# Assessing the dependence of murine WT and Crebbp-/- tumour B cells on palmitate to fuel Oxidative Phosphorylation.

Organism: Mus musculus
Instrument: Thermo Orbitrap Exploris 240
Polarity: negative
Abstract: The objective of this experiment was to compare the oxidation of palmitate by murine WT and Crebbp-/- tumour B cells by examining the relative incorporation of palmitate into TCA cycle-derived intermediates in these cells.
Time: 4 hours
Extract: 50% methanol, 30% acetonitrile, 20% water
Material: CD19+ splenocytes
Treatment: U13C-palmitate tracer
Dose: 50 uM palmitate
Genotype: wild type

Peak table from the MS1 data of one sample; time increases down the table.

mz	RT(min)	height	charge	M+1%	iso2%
405.001	9.72	8.5e4	-	-	-
256.910	9.72	7.7e4	-	-	-
574.798	9.72	7.0e4	-	-	-
402.995	9.74	6.7e5	-	-	-
198.918	9.74	2.8e5	-	-	-
454.838	9.74	2.4e5	-	-	-
362.051	9.74	1.2e5	-	-	-
335.879	9.74	9.6e4	-	-	-
232.902	9.74	7.0e4	-	-	-
378.886	9.74	5.3e4	-	-	-
545.968	9.74	5.3e4	-	-	-
460.028	9.74	4.0e4	-	-	-
214.883	9.76	3.4e4	-	-	-
745.892	9.77	5.2e4	-	-	-
406.005	9.77	4.1e4	-	-	-
496.795	9.77	3.3e4	-	-	-
194.906	9.79	5.2e5	-	-	-
194.900	9.79	2.0e5	-	-	-
403.998	9.79	1.3e5	-	-	-
723.910	9.79	7.1e4	-	-	-
198.992	9.79	4.6e4	-	-	-
172.993	9.79	4.1e4	-	-	-
352.890	9.82	1.9e5	-	-	-
259.022	9.82	9.6e4	-	-	-
450.829	9.82	6.6e4	-	-	-
356.999	9.82	6.2e4	-	-	-
454.813	9.82	3.9e4	-	-	-
438.853	9.82	3.7e4	-	-	-
236.903	9.83	5.7e5	-	-	-
394.846	9.83	3.1e5	1	13	-
296.869	9.83	9.4e4	-	-	-
625.934	9.83	7.9e4	-	-	-
476.820	9.83	5.7e4	-	-	-
743.930	9.83	4.6e4	-	-	-
184.986	9.85	2.0e5	-	-	-
625.948	9.85	1.4e5	-	-	-
272.924	9.85	5.2e4	-	-	-
603.966	9.86	2.6e5	1	15	-
168.981	9.86	1.0e5	-	-	-
701.943	9.86	7.5e4	-	-	-
528.960	9.86	6.1e4	-	-	-
412.857	9.86	4.4e4	-	-	-
165.021	9.86	3.6e4	-	-	-
274.872	9.88	6.1e5	-	-	-
197.895	9.88	3.9e5	-	-	-
116.929	9.88	3.0e5	-	-	-
178.884	9.88	2.1e5	-	-	-
354.838	9.88	1.8e5	-	-	-
194.901	9.88	1.5e5	-	-	-
195.906	9.88	1.3e5	-	-	-
198.893	9.88	1.3e5	-	-	-
275.872	9.88	9.4e4	-	-	-
199.098	9.88	4.3e4	-	-	-
272.883	9.90	2.7e5	-	-	-
118.952	9.90	1.7e5	-	-	-
641.912	9.90	3.6e4	-	-	-
226.007	9.90	3.4e4	-	-	-
527.958	9.91	2.5e5	-	-	-
263.475	9.91	1.2e5	-	-	-
255.913	9.91	1.1e5	-	-	-
527.970	9.91	6.9e4	-	-	-
308.057	9.93	6.6e5	-	-	-
314.880	9.93	5.9e5	-	-	-
336.888	9.93	1.9e5	-	-	-
356.861	9.93	1.5e5	-	-	-
392.857	9.93	8.0e4	-	-	-
374.847	9.93	8.0e4	-	-	-
237.902	9.93	3.7e4	-	-	-
821.901	9.93	3.4e4	-	-	-
332.891	9.94	8.9e4	-	-	-
723.925	9.94	8.1e4	-	-	-
358.887	9.94	5.0e4	-	-	-
316.877	9.94	4.6e4	-	-	-
98.967	9.96	1.4e5	-	-	-
525.993	9.96	1.3e5	-	-	-
256.917	9.96	5.8e4	-	-	-
118.999	9.96	4.1e4	-	-	-
410.868	9.96	4.0e4	-	-	-
310.053	9.96	3.9e4	-	-	-
543.935	9.96	3.8e4	-	-	-
529.955	9.96	3.4e4	-	-	-
209.030	9.97	2.2e5	-	-	-
315.880	9.97	6.1e4	-	-	-
647.915	9.97	4.4e4	-	-	-
645.922	9.97	4.0e4	-	-	-
276.895	9.99	8.8e4	-	-	-
96.972	10.00	5.3e4	-	-	-
314.961	10.00	4.6e4	-	-	-
220.900	10.00	4.1e4	-	-	-
236.893	10.04	9.6e4	-	-	-
294.906	10.04	5.3e4	-	-	-
256.900	10.04	4.2e4	-	-	-
255.903	10.04	4.0e4	-	-	-
254.904	10.05	5.5e5	-	-	-
196.923	10.05	9.6e4	-	-	-
292.914	10.05	4.2e4	-	-	-
334.870	10.05	4.1e4	-	-	-
387.035	10.07	6.6e5	1	13	-
289.068	10.07	5.3e5	1	11	-
387.044	10.07	2.2e5	1	12	-
271.057	10.07	1.6e5	-	-	-
74.025	10.07	1.5e5	-	-	-
447.011	10.07	3.6e4	-	-	-
116.929	10.08	5.8e5	-	-	-
196.885	10.08	2.0e5	-	-	-
354.839	10.08	1.4e5	-	-	-
194.901	10.08	1.4e5	-	-	-
178.884	10.08	1.3e5	-	-	-
350.860	10.08	1.1e5	-	-	-
198.893	10.08	6.8e4	-	-	-
428.838	10.08	3.3e4	-	-	-
165.058	10.10	8.9e4	-	-	-
314.871	10.10	6.9e4	-	-	-
402.011	10.10	6.8e4	-	-	-
678.235	10.10	4.4e4	-	-	-
236.023	10.13	1.2e5	-	-	-
645.953	10.13	3.6e4	-	-	-
232.893	10.16	9.2e4	-	-	-
180.952	10.16	3.7e4	-	-	-
744.084	10.16	3.3e4	-	-	-
180.981	10.18	4.6e4	-	-	-
588.075	10.19	4.8e4	-	-	-
200.943	10.19	4.1e4	-	-	-
88.988	10.21	3.4e5	-	-	-
312.891	10.21	1.4e5	-	-	-
611.145	10.21	1.1e5	1	24	-
305.069	10.21	3.7e4	-	-	-
330.902	10.22	1.2e5	1	24	-
228.921	10.22	9.0e4	-	-	-
186.965	10.22	5.0e4	-	-	-
126.905	10.24	6.2e4	-	-	-
348.912	10.24	5.2e4	-	-	-
408.879	10.24	3.5e4	-	-	-
547.975	10.25	4.6e4	-	-	-
253.924	10.25	4.4e4	-	-	-
138.971	10.27	3.7e5	-	-	-
390.868	10.27	3.5e4	-	-	-
166.975	10.29	1.7e5	-	-	-
244.952	10.29	5.8e4	-	-	-
519.145	10.29	3.5e4	-	-	-
224.028	10.29	3.4e4	-	-	-
264.942	10.30	1.9e5	-	-	-
330.892	10.32	9.2e4	-	-	-
350.892	10.32	9.2e4	-	-	-
176.927	10.32	3.9e4	-	-	-
247.057	10.32	3.5e4	-	-	-
252.915	10.33	3.3e5	-	-	-
272.914	10.33	2.3e5	-	-	-
434.853	10.33	6.5e4	-	-	-
426.880	10.33	5.8e4	-	-	-
79.957	10.33	3.8e4	-	-	-
216.919	10.35	3.2e5	-	-	-
98.956	10.35	3.0e5	-	-	-
196.923	10.35	2.4e5	-	-	-
308.048	10.35	2.1e5	-	-	-
314.896	10.35	1.8e5	-	-	-
216.909	10.35	1.7e5	-	-	-
196.932	10.35	6.1e4	-	-	-
97.960	10.35	5.6e4	-	-	-
406.025	10.35	5.3e4	-	-	-
349.902	10.35	5.2e4	-	-	-
454.829	10.35	4.3e4	-	-	-
270.925	10.36	4.3e5	-	-	-
196.885	10.36	1.1e5	-	-	-
336.878	10.36	1.0e5	-	-	-
175.937	10.36	8.7e4	-	-	-
428.006	10.36	6.6e4	-	-	-
238.901	10.36	6.5e4	-	-	-
118.942	10.36	6.4e4	-	-	-
288.987	10.36	5.2e4	-	-	-
525.983	10.36	4.9e4	-	-	-
232.884	10.36	3.9e4	-	-	-
195.927	10.36	3.9e4	-	-	-
336.868	10.36	3.3e4	-	-	-
332.881	10.38	8.5e4	-	-	-
330.861	10.38	3.8e4	-	-	-
175.016	10.40	4.7e5	-	-	-
350.900	10.40	5.8e4	-	-	-
253.914	10.40	4.3e4	-	-	-
173.009	10.41	6.5e5	-	-	-
348.903	10.41	3.5e5	-	-	-
176.019	10.41	2.8e5	-	-	-
174.013	10.41	2.5e5	-	-	-
177.023	10.41	1.4e5	-	-	-
130.023	10.41	1.4e5	-	-	-
131.026	10.41	1.2e5	-	-	-
132.029	10.41	8.0e4	-	-	-
178.026	10.41	5.1e4	-	-	-
87.036	10.41	3.8e4	-	-	-
112.012	10.41	3.7e4	-	-	-
129.019	10.43	3.4e5	-	-	-
86.033	10.43	5.3e4	-	-	-
116.929	10.46	4.7e5	-	-	-
238.910	10.46	1.8e5	-	-	-
271.925	10.46	5.1e4	-	-	-
640.140	10.52	7.2e4	-	-	-
396.854	10.52	5.6e4	-	-	-
390.981	10.52	5.5e4	-	-	-
294.831	10.57	4.8e5	-	-	-
216.854	10.57	3.9e5	-	-	-
